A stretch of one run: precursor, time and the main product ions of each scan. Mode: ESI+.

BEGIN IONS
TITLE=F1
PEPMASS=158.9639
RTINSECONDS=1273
90.977 999
131.085 34
131.118 288
END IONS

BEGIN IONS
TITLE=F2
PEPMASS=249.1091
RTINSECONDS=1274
54.069 9
54.074 10
64.041 10
103.872 10
150.068 37
160.124 13
161.096 265
176.120 31
189.128 12
211.852 12
218.193 10
231.174 42
249.109 999
END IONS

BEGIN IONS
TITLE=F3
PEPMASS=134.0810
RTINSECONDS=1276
51.007 55
56.050 144
57.034 170
86.060 175
104.071 148
110.903 59
112.915 61
116.070 163
134.081 999
END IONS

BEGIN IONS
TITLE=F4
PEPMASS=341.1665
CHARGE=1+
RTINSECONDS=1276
90.977 224
207.840 26
273.180 999
END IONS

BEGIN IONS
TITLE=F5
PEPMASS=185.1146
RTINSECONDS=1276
69.034 48
76.945 39
83.971 36
84.894 40
95.049 41
115.086 37
139.042 55
153.089 54
176.125 39
185.115 999
END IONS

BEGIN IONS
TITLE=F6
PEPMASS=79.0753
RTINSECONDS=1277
61.011 370
62.019 84
62.990 44
63.998 999
72.847 21
END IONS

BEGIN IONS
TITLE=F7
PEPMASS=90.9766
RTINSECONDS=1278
50.130 463
65.039 999
67.870 455
END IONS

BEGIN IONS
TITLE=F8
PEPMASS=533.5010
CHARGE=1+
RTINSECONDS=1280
207.159 181
229.273 46
248.148 38
278.245 999
403.140 34
407.678 35
421.813 39
END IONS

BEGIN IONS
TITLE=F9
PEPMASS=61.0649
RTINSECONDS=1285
61.040 158
61.065 999
61.084 308
END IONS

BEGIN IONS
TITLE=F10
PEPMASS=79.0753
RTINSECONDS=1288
61.011 371
62.019 92
62.962 21
62.990 26
63.998 999
END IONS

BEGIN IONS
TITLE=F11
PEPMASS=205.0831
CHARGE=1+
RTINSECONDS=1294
53.914 57
72.914 62
109.992 56
116.107 81
149.023 106
171.909 61
190.837 56
191.816 55
205.084 999
END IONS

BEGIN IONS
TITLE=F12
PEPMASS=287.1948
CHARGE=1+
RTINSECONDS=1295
63.999 29
82.945 38
83.977 28
162.209 29
169.210 27
194.841 29
227.168 32
287.196 999
END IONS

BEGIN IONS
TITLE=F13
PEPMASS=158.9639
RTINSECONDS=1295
90.977 999
131.118 241
END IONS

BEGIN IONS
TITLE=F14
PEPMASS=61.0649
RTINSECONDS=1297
61.040 159
61.065 999
61.084 379
END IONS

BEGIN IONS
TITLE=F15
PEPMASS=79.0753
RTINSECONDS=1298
54.879 20
59.517 21
60.876 24
61.011 393
62.019 74
62.990 51
63.998 999
74.075 24
END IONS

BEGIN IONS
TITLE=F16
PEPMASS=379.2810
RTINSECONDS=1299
65.908 42
71.997 39
90.977 48
99.865 42
142.938 408
184.888 60
188.209 49
301.695 90
311.126 999
346.973 102
364.983 64
379.281 998
END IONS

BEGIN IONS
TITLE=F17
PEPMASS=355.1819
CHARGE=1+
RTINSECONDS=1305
90.977 223
207.231 32
287.195 999
END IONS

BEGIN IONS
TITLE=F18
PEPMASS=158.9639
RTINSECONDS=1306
72.045 21
90.977 999
117.070 31
131.086 28
131.118 325
END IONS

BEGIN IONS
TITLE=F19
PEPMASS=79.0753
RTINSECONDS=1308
51.674 21
55.341 26
58.631 28
61.011 378
61.445 22
62.019 83
62.990 42
63.998 999
67.952 21
68.111 29
71.865 32
73.163 24
74.113 24
END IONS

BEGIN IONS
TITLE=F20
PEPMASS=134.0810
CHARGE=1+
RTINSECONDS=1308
50.053 59
56.050 93
57.034 93
59.997 53
65.951 68
86.060 91
104.071 147
116.071 231
134.081 999
END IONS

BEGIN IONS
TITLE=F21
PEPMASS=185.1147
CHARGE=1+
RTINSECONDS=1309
54.039 29
70.016 33
70.100 37
107.085 39
131.940 33
153.089 62
155.910 33
162.948 32
185.115 999
END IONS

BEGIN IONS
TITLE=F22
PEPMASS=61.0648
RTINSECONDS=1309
61.040 165
61.065 999
61.084 374
END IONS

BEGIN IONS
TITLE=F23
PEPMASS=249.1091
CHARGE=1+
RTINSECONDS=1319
56.999 10
71.951 10
91.026 11
111.999 10
118.077 17
122.094 11
134.024 9
150.067 49
160.125 12
161.096 269
176.119 18
212.011 15
231.174 27
249.109 999
END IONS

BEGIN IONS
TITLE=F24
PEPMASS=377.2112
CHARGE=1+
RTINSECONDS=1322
90.977 59
116.024 43
117.031 229
158.965 48
206.174 41
240.028 201
241.031 582
261.082 43
377.214 999
END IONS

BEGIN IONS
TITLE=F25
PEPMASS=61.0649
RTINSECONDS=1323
61.040 161
61.065 999
61.084 417
END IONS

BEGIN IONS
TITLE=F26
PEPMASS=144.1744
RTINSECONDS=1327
102.128 87
144.175 999
END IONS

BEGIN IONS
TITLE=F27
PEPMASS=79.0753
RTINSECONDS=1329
53.493 23
59.060 25
60.084 22
61.011 336
62.019 99
62.575 23
62.990 37
63.998 999
END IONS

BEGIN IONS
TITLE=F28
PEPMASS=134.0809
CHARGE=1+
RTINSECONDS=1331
51.067 54
56.050 90
86.060 139
104.071 222
116.070 213
118.936 57
134.081 999
END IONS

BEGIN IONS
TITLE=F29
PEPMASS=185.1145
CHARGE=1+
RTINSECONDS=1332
80.935 36
122.874 32
148.818 34
161.042 33
185.115 999
END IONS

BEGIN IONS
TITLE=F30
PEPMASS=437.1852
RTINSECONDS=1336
90.977 396
301.211 999
END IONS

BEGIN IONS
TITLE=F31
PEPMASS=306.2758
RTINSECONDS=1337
59.952 180
90.977 579
169.903 186
292.000 217
294.016 346
295.194 200
306.276 999
END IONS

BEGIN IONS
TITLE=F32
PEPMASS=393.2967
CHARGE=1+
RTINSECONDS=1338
281.172 103
393.297 999
END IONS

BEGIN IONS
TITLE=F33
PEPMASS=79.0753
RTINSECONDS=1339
61.011 363
62.019 52
63.343 24
63.998 999
74.043 23
END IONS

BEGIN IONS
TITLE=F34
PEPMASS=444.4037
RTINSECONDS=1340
74.096 883
89.060 45
90.977 87
93.114 46
124.894 45
150.824 49
240.027 999
278.854 43
301.324 44
308.014 69
343.300 45
END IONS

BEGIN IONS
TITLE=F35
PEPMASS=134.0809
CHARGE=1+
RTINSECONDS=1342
56.050 104
57.034 186
85.112 60
86.060 136
96.924 58
104.070 143
116.070 243
134.081 999
END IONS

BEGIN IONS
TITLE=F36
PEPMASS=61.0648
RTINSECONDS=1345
61.040 173
61.065 999
61.084 410
END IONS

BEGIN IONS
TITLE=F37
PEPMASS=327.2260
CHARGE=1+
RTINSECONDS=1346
75.933 27
84.048 26
89.060 109
98.008 23
98.984 95
127.034 23
133.086 52
142.939 50
196.803 24
243.302 25
247.202 25
276.928 27
323.329 27
327.227 999
END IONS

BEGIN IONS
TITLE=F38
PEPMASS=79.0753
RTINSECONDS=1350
57.925 26
61.011 326
62.019 78
62.990 27
63.998 999
71.669 25
72.785 24
END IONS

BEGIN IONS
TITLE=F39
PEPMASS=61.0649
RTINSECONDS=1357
57.546 11
61.065 999
END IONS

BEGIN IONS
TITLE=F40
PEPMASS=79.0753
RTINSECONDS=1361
51.418 24
53.576 26
55.185 22
55.606 26
56.234 26
61.011 357
62.019 60
62.990 43
63.998 999
69.408 26
73.724 22
END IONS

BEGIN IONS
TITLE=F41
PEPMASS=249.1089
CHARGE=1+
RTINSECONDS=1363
50.068 7
54.985 8
66.972 7
90.063 8
118.078 19
147.117 8
150.067 34
161.096 216
176.119 21
193.122 9
204.999 10
205.854 8
223.023 7
231.174 33
249.109 999
END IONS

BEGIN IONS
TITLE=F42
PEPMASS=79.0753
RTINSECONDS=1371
61.011 342
61.925 22
62.019 68
62.990 33
63.998 999
66.456 21
67.846 23
70.721 23
72.263 21
75.257 24
END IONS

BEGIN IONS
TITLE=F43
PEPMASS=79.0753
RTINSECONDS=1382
50.605 29
53.910 25
61.011 320
62.019 82
62.472 29
62.990 31
63.549 25
63.998 999
65.319 24
72.771 28
76.876 23
END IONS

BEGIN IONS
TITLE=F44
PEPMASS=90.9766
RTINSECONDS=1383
53.457 437
65.039 999
80.081 432
80.474 429
END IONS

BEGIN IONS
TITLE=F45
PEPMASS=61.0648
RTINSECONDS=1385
60.702 11
61.040 174
61.065 999
61.084 399
END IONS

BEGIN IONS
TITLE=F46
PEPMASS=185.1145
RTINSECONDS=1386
50.903 61
139.043 57
185.115 999
END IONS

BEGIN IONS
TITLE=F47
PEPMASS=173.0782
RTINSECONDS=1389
77.076 9
101.059 12
111.044 31
129.055 13
130.981 8
155.070 29
159.013 113
173.078 999
END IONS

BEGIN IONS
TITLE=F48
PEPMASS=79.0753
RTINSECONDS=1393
51.340 32
61.011 347
61.917 32
62.019 78
63.998 999
75.504 35
END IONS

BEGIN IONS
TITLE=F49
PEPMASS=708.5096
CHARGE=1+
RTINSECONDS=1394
57.070 21
208.797 22
236.149 23
439.203 113
446.347 50
495.265 999
551.328 781
607.391 220
END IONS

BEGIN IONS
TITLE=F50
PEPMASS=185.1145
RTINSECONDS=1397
104.882 57
153.089 73
185.115 999
END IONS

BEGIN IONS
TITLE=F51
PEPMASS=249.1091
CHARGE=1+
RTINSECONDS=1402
80.948 19
117.112 18
118.078 25
150.067 69
161.096 476
169.013 20
176.119 31
207.843 89
225.922 21
231.174 29
249.109 999
END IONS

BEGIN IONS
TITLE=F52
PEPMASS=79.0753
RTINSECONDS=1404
50.168 21
55.006 25
55.397 27
61.011 333
62.019 104
63.998 999
66.202 28
72.252 24
77.197 28
END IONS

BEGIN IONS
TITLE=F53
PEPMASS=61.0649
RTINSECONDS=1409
50.848 10
61.065 999
END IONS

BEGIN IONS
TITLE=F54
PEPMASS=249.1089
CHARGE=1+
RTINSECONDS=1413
100.028 10
115.999 14
118.078 22
120.918 11
133.101 11
147.060 10
150.067 33
154.960 10
155.859 11
160.125 16
161.096 267
176.119 23
176.803 10
197.092 10
210.824 18
231.174 27
233.063 10
249.109 999
END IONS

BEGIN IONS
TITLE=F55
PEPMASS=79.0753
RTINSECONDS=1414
52.528 29
56.240 29
56.332 31
61.011 338
62.019 77
62.733 30
62.990 51
63.998 999
74.962 26
END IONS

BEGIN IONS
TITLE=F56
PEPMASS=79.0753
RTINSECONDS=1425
61.011 388
62.019 90
62.990 52
63.998 999
73.872 30
74.263 28
END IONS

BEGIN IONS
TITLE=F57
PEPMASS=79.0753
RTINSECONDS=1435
50.809 22
61.011 300
62.019 88
62.990 33
63.998 999
71.825 21
74.783 24
77.225 28
END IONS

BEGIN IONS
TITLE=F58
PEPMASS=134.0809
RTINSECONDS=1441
50.917 57
56.050 84
57.034 101
63.052 61
86.060 149
93.988 66
96.018 67
104.070 120
106.004 144
116.070 185
120.019 155
134.081 999
END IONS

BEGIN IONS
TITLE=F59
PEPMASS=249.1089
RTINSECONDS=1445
87.925 9
92.016 9
131.913 11
133.101 13
150.067 40
161.096 235
176.119 26
195.839 9
226.872 9
231.174 12
249.109 999
END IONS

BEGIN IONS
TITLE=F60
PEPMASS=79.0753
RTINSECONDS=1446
51.007 21
61.011 375
62.019 95
62.990 32
63.998 999
END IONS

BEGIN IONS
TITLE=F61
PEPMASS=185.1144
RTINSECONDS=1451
123.056 35
153.089 76
185.115 999
END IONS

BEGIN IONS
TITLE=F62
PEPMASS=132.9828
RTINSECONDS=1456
59.930 39
68.982 142
86.993 256
91.024 83
101.008 121
105.003 701
105.070 31
109.035 33
118.967 212
119.019 999
123.014 245
123.050 22
132.983 54
END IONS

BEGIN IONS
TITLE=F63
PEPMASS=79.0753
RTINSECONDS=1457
52.608 23
53.360 24
53.782 21
56.181 24
56.783 21
61.011 394
62.019 70
62.990 53
63.998 999
64.846 24
64.948 23
65.171 20
73.956 27
77.177 22
END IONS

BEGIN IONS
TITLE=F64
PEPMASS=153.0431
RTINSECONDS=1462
56.965 31
88.953 47
91.940 27
92.948 21
104.948 591
106.964 999
116.948 51
118.964 225
120.979 623
122.959 183
124.974 88
134.959 107
136.974 106
138.990 57
148.974 34
END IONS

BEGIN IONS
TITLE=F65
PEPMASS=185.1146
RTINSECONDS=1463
57.052 48
64.037 49
69.070 49
70.881 39
88.953 565
106.963 115
120.979 96
138.989 49
151.955 41
163.032 43
185.115 999
END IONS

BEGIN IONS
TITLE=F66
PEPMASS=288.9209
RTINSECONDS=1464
90.977 999
220.934 114
END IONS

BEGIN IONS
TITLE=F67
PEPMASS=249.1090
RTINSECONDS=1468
61.080 9
89.957 9
111.036 9
133.101 9
150.067 33
160.124 12
161.096 232
176.120 14
193.122 17
204.245 9
231.174 25
249.109 999
END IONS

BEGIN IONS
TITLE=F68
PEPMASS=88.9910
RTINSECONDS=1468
57.034 39
68.026 24
68.995 26
71.068 84
72.044 999
END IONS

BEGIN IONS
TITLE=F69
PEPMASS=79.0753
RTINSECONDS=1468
55.470 22
58.654 23
59.986 24
61.011 385
62.019 84
62.990 26
63.998 999
68.210 25
68.212 26
END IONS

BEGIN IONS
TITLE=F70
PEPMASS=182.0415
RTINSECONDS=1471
84.960 999
85.963 331
102.970 167
103.967 23
103.974 50
116.986 97
117.982 20
117.989 64
120.981 72
121.984 31
134.996 126
135.993 34
136.000 96
149.012 27
150.016 30
END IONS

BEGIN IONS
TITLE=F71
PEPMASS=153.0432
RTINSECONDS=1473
56.965 166
70.980 91
88.953 244
88.991 75
91.940 29
104.948 585
106.964 999
107.001 35
116.948 50
118.964 200
120.979 599
121.017 20
122.959 176
124.974 95
134.959 98
136.974 92
138.990 64
148.974 33
END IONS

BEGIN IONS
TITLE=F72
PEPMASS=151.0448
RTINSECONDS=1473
72.937 76
84.960 52
86.953 30
86.956 80
86.964 49
88.968 87
90.948 201
91.024 66
102.948 51
104.963 999
105.040 58
106.964 45
108.958 77
109.035 34
118.979 434
122.974 573
123.050 36
136.989 553
END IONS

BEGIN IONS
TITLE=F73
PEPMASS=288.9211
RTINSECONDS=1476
90.977 999
220.934 110
END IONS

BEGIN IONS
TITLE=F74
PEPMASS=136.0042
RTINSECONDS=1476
71.952 999
91.055 37
END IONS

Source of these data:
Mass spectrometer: Q Exactive HF
Material: river surface water
Setting: river, Luxembourg monitoring
Method: LC-HRMS Q Exactive HF, positive mode
Extract: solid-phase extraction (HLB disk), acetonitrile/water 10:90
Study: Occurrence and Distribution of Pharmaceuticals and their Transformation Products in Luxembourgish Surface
